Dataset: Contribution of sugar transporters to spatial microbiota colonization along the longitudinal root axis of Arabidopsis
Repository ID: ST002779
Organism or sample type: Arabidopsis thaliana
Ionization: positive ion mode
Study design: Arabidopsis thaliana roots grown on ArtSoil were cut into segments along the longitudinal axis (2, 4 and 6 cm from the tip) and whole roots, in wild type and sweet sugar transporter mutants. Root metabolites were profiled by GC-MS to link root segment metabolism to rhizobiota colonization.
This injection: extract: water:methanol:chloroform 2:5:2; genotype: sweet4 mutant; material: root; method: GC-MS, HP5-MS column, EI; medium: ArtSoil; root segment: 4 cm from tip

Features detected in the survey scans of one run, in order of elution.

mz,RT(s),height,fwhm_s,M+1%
260.1,875,4.0e3,2,-
231.1,875,3.7e3,2,-
257.1,875,3.4e3,2,-
85.0,875,3.2e3,3,-
216.1,875,3.0e3,2,-
199.0,875,2.7e3,2,-
142.0,875,2.6e3,2,-
169.0,875,2.3e3,2,-
144.0,875,2.2e3,2,-
361.1,875,1.9e3,2,36
271.0,875,1.9e3,2,-
233.0,875,1.6e3,3,-
341.0,875,1.4e3,2,-
241.0,875,1.4e3,2,-
272.0,875,1.3e3,2,-
190.1,876,1.2e4,2,-
174.0,876,1.1e4,2,-
172.1,876,1.1e4,2,-
72.1,876,1.1e4,2,-
258.1,876,1.1e4,1,-
204.1,876,1.0e4,2,-
317.1,876,9.6e3,2,-
262.1,876,9.3e3,2,-
101.0,876,8.7e3,2,-
116.0,876,8.7e3,2,-
99.0,876,8.6e3,2,-
159.0,876,7.9e3,2,-
259.1,876,7.2e3,2,-
115.0,876,6.5e3,2,-
102.0,876,6.3e3,2,-
158.0,876,5.7e3,2,-
246.1,876,5.3e3,2,-
203.1,876,5.1e3,2,-
277.1,876,4.8e3,3,32
242.1,876,4.6e3,2,-
318.1,876,4.6e3,1,-
186.1,876,4.1e3,2,-
215.1,876,3.9e3,2,-
175.0,876,3.8e3,2,-
303.1,876,3.6e3,2,-
230.1,876,3.6e3,2,-
329.1,876,3.4e3,2,-
315.1,876,3.3e3,1,-
200.0,876,3.0e3,2,-
160.0,876,2.8e3,2,-
141.0,876,2.5e3,2,-
289.1,876,2.5e3,2,-
113.0,876,2.4e3,3,-
145.0,876,2.3e3,2,-
185.0,876,1.8e3,2,-
213.0,876,1.8e3,1,-
156.0,876,1.8e3,2,-
273.0,876,1.5e3,2,-
151.0,876,1.4e3,4,-
304.1,876,1.4e3,2,-
176.0,876,1.4e3,2,-
226.9,876,1.3e3,2,-
202.0,876,9.4e3,2,-
143.0,876,6.2e3,3,-
288.1,876,4.5e3,1,-
70.0,876,4.3e3,2,-
302.1,876,3.0e3,2,-
114.0,876,2.8e3,3,-
314.1,876,2.6e3,2,-
155.0,876,2.3e3,2,-
198.0,876,2.2e3,2,-
285.0,876,1.8e3,2,-
214.0,876,1.8e3,2,-
228.0,876,1.6e3,2,-
291.0,876,1.6e3,3,-
161.0,876,1.5e3,2,-
286.0,876,1.3e3,2,-
84.0,876,3.9e3,3,-
364.2,876,2.8e3,2,-
264.0,876,1.4e3,3,-
428.2,878,1.2e4,2,43
403.2,878,4.0e3,2,38
503.3,878,3.5e3,2,46
160.0,879,1.9e3,2,-
299.1,879,1.4e3,2,-
236.0,881,1.6e3,2,-
295.1,882,2.6e3,2,27
188.1,885,4.2e3,3,-
209.1,885,4.1e3,2,-
67.0,885,4.0e3,3,-
97.0,885,3.9e3,3,-
432.2,885,3.2e3,2,-
110.9,885,2.2e3,2,-
180.0,885,2.1e3,2,-
140.0,885,1.9e3,2,-
350.1,885,1.8e3,2,-
258.0,885,1.5e3,2,-
379.1,885,1.4e3,2,-
175.0,885,1.2e4,2,-
275.1,885,1.1e4,2,-
186.1,885,1.0e4,2,-
142.1,885,1.0e4,2,-
116.0,885,9.7e3,2,-
344.1,885,9.5e3,2,-
466.2,885,9.2e3,2,37
128.1,885,8.9e3,2,-
115.0,885,8.5e3,2,-
302.1,885,7.9e3,2,-
132.0,885,7.6e3,2,-
245.1,885,7.4e3,2,-
333.1,885,6.4e3,2,-
265.1,885,6.0e3,2,-
270.1,885,6.0e3,2,-
331.1,885,5.7e3,2,-
345.1,885,5.3e3,2,-
242.1,885,5.2e3,2,-
358.2,885,5.2e3,2,-
144.0,885,4.7e3,2,-
88.0,885,4.6e3,2,-
259.1,885,4.6e3,2,-
330.1,885,4.4e3,2,-
86.0,885,4.1e3,3,-
84.0,885,4.1e3,3,-
200.0,885,3.9e3,2,-
214.1,885,3.9e3,2,-
61.0,885,3.6e3,3,-
155.0,885,3.2e3,2,-
336.1,885,3.1e3,2,36
176.0,885,3.0e3,2,-
303.1,885,3.0e3,2,-
261.1,885,2.9e3,2,-
359.1,885,2.8e3,2,-
433.2,885,2.8e3,2,-
342.1,885,2.5e3,2,-
389.1,885,2.5e3,2,-
271.0,885,2.4e3,2,-
152.0,885,2.3e3,2,-
241.1,885,2.1e3,3,-
286.1,885,2.1e3,2,33
185.0,885,2.1e3,2,-
266.0,885,1.9e3,2,-
81.0,885,1.9e3,3,-
434.2,885,1.8e3,2,-
335.1,885,1.6e3,2,-
249.0,885,1.5e3,2,-
347.1,885,1.4e3,2,-
289.0,885,1.4e3,2,-
267.0,885,1.3e3,3,-
173.1,885,1.2e4,2,-
83.0,885,1.1e4,2,-
145.0,885,1.1e4,2,-
343.2,885,1.1e4,2,-
210.1,885,1.1e4,2,22
243.1,885,9.7e3,2,-
202.1,885,9.6e3,2,-
332.1,885,9.3e3,2,-
276.1,885,9.1e3,2,-
215.1,885,8.8e3,2,-
279.1,885,7.3e3,2,25
247.1,885,7.2e3,2,-
256.1,885,6.8e3,2,-
268.1,885,5.9e3,2,-
113.0,885,5.7e3,2,-
87.0,885,5.4e3,2,-
169.0,885,5.3e3,2,-
82.0,885,5.1e3,2,-
304.1,885,4.8e3,2,-
187.0,885,4.6e3,2,-
228.1,885,4.6e3,2,-
99.1,885,4.5e3,2,-
260.1,885,4.4e3,2,-
390.2,885,4.3e3,2,41
85.0,885,4.1e3,3,-
240.1,885,4.0e3,2,-
141.0,885,3.9e3,2,-
70.0,885,3.7e3,3,-
151.0,885,3.7e3,2,-
170.0,885,3.7e3,2,-
334.1,885,3.6e3,2,-
71.1,885,3.6e3,4,-
168.0,885,3.5e3,2,-
290.1,885,3.0e3,2,-
248.0,885,2.9e3,2,-
346.1,885,2.8e3,2,-
196.0,885,2.7e3,2,-
316.1,885,2.7e3,2,-
198.0,885,2.6e3,2,-
554.3,885,2.5e3,2,-
257.1,885,2.5e3,2,-
98.0,885,2.5e3,2,-
393.1,885,2.4e3,2,-
422.2,885,2.2e3,2,41
360.1,885,2.1e3,2,29
112.0,885,2.0e3,2,-
328.1,885,2.0e3,2,-
480.3,885,1.8e3,2,49
272.0,885,1.7e3,2,-
68.0,885,1.6e3,2,-
182.0,885,1.5e3,2,-
523.2,885,1.4e3,2,-
253.0,885,1.4e3,3,-
363.1,885,1.4e3,2,-
464.3,885,6.9e3,2,50
448.2,885,3.5e3,2,47
154.0,885,2.4e3,2,-
315.1,885,2.0e3,2,-
254.0,885,1.6e3,2,-
555.3,885,1.6e3,2,44
420.2,885,1.5e3,2,-
194.0,885,1.5e3,2,-
288.1,885,1.4e3,2,-
314.1,885,1.3e3,2,-
405.1,886,1.3e3,3,-
313.2,888,2.0e3,2,-
156.1,888,1.1e4,2,-
317.2,888,1.1e4,2,32
230.1,888,5.6e3,2,-
140.0,888,2.3e3,2,-
176.0,888,1.8e3,2,-
434.2,888,1.3e3,2,-
200.0,888,2.3e3,2,-
329.1,888,1.5e3,2,-
518.3,888,2.4e3,2,-
188.0,888,4.8e3,2,-
428.1,888,1.5e3,2,-
519.2,888,1.3e3,1,-
403.1,888,1.3e3,2,-
273.1,889,1.7e3,2,-
154.1,889,3.9e3,2,-
303.1,889,2.9e3,2,-
254.1,889,1.4e3,2,-
299.2,892,6.0e3,2,-
145.0,893,2.4e3,4,-
308.1,894,2.8e3,2,-
293.1,894,2.7e3,2,33
210.1,894,2.1e3,2,-
228.0,894,1.6e3,2,-
88.0,894,1.5e3,3,-
214.0,894,3.9e3,2,-
243.0,894,2.5e3,3,-
337.1,894,2.3e3,2,31
244.0,894,2.1e3,2,-
169.0,894,2.0e3,3,-
309.1,894,1.7e3,2,-
279.1,894,1.4e3,2,-
275.0,894,1.3e3,2,-
89.0,894,1.1e4,2,14
191.0,894,8.9e3,2,20
219.1,894,6.6e3,2,-
221.0,894,4.3e3,2,-
143.0,894,3.9e3,3,-
177.0,894,3.7e3,2,-
234.1,894,3.5e3,2,-
172.0,894,3.3e3,3,-
102.0,894,3.0e3,3,-
175.0,894,2.9e3,2,-
292.1,894,2.8e3,2,-
116.0,894,2.7e3,3,-
242.0,894,2.1e3,2,-
246.0,894,2.1e3,2,-
97.0,894,2.0e3,4,-
273.1,894,1.9e3,2,-
232.1,894,1.8e3,2,-
187.0,894,1.3e3,3,-
151.0,894,1.3e3,3,-
233.1,894,9.9e3,2,-
201.1,894,9.1e3,2,-
307.1,894,9.1e3,2,-
291.1,894,8.1e3,2,-
277.1,894,7.9e3,2,-
305.1,894,7.0e3,2,-
230.1,894,6.7e3,2,-
100.0,894,5.8e3,3,-
235.1,894,5.1e3,2,26
163.0,894,4.7e3,2,-
101.0,894,4.5e3,3,-
190.0,894,4.3e3,2,-
231.1,894,4.0e3,2,-
203.0,894,3.3e3,3,-
186.0,894,3.1e3,2,-
278.1,894,2.7e3,2,-
83.0,894,2.5e3,3,-
173.0,894,2.2e3,2,-
302.1,894,2.0e3,2,-
245.1,894,2.0e3,3,-
269.0,894,2.0e3,2,-
114.0,894,1.5e3,2,-
259.0,894,1.4e3,2,-
344.1,894,1.3e3,2,-
262.0,894,1.3e3,2,-
347.1,894,1.3e3,2,-
304.1,894,1.3e3,2,-
306.1,895,3.6e3,2,-
274.1,895,3.1e3,2,-
268.1,895,3.1e3,3,-
376.1,895,2.4e3,2,-
300.1,895,2.4e3,3,-
216.1,895,1.9e3,3,-
247.0,895,1.9e3,2,-
331.1,895,1.5e3,3,-
332.1,895,1.5e3,2,-
215.0,895,1.5e3,3,-
202.1,895,4.0e3,3,-
328.0,896,1.7e3,3,-
179.0,897,2.9e3,2,-
280.1,897,3.2e3,2,-
220.1,897,3.0e3,2,-
333.0,897,1.4e3,2,37
157.0,898,3.9e3,2,-
246.0,898,1.9e3,2,-
245.1,898,3.9e3,2,-
299.2,898,2.3e3,2,-
390.1,898,2.3e3,2,39
315.0,898,1.5e3,2,-
244.1,900,6.6e3,2,-
205.1,900,7.3e3,2,20
319.1,901,2.8e3,2,-
320.1,901,1.3e3,2,-
204.0,902,2.8e3,3,-
231.0,904,1.3e3,2,-
319.1,904,2.1e3,3,-
333.1,905,5.4e3,3,-
160.0,905,2.0e3,2,-
205.1,905,4.5e3,3,25
334.1,905,2.1e3,3,-
332.1,905,9.7e3,2,-
359.1,906,1.4e3,2,-
266.9,907,1.6e3,2,-
221.1,908,6.6e3,2,-
341.0,908,4.1e3,2,-
222.0,908,1.8e3,2,-
295.0,908,1.3e3,2,32
281.0,908,1.1e4,2,28
355.1,908,4.9e3,2,36
503.1,908,4.1e3,2,51
429.1,908,4.1e3,2,-
415.0,908,2.6e3,2,34
430.1,908,2.0e3,2,-
342.0,908,1.6e3,1,-
431.0,908,1.3e3,2,30
505.1,908,1.8e3,2,51
219.0,910,1.4e3,4,-
217.1,910,8.6e3,3,-
361.2,910,2.7e3,2,32
218.1,910,2.4e3,2,-
319.1,912,1.7e3,2,-
331.1,915,1.4e3,5,-
99.0,916,1.4e3,2,-
227.0,917,1.9e3,2,-
333.1,919,2.7e3,2,31
292.1,919,2.4e3,2,-
319.1,919,2.6e3,3,-
305.1,920,2.6e3,3,-
169.0,920,1.4e3,2,-
190.0,920,1.4e3,2,-
189.0,920,4.7e3,2,-
361.1,920,2.7e3,2,35
231.0,920,2.1e3,2,-
129.0,920,5.0e3,2,-
221.0,920,2.0e3,6,-
203.0,920,1.8e3,2,-
243.0,920,1.6e3,2,-
291.1,923,2.6e3,2,-
247.1,923,1.5e3,2,-
157.0,923,2.2e3,2,-
237.0,926,1.4e3,2,26
293.2,926,7.6e3,2,30
211.0,928,1.4e3,2,-
201.1,928,2.1e3,5,-
447.1,929,1.4e3,2,-
190.0,929,1.5e3,2,-
332.1,929,1.4e3,2,-
411.1,930,1.5e3,1,32
230.1,930,1.9e3,2,-
116.0,931,6.5e3,2,-
161.0,931,3.0e3,2,-
118.0,931,2.8e3,2,-
88.0,932,1.6e3,3,-
361.2,932,2.3e3,3,36
160.1,932,2.8e3,2,-
158.0,932,1.3e3,2,-
189.0,933,9.6e3,2,-
204.1,933,8.2e3,2,-
191.0,933,6.4e3,3,-
433.2,933,6.0e3,2,41
359.1,933,5.9e3,2,33
435.2,933,4.6e3,2,38
331.1,933,4.4e3,2,36
229.1,933,4.3e3,2,-
143.0,933,4.2e3,2,-
345.1,933,2.8e3,2,31
278.1,933,2.6e3,2,-
190.0,933,2.6e3,2,-
102.0,933,2.3e3,3,-
307.1,933,8.1e3,2,25
129.0,933,7.4e3,2,-
277.1,933,7.4e3,2,-
157.0,933,5.4e3,2,-
245.0,933,2.6e3,2,-
220.1,933,2.1e3,2,-
231.0,933,1.7e3,3,-
203.0,933,1.4e3,2,-
423.1,933,1.4e3,2,-
176.9,933,1.4e3,3,-
291.1,933,2.7e3,2,-
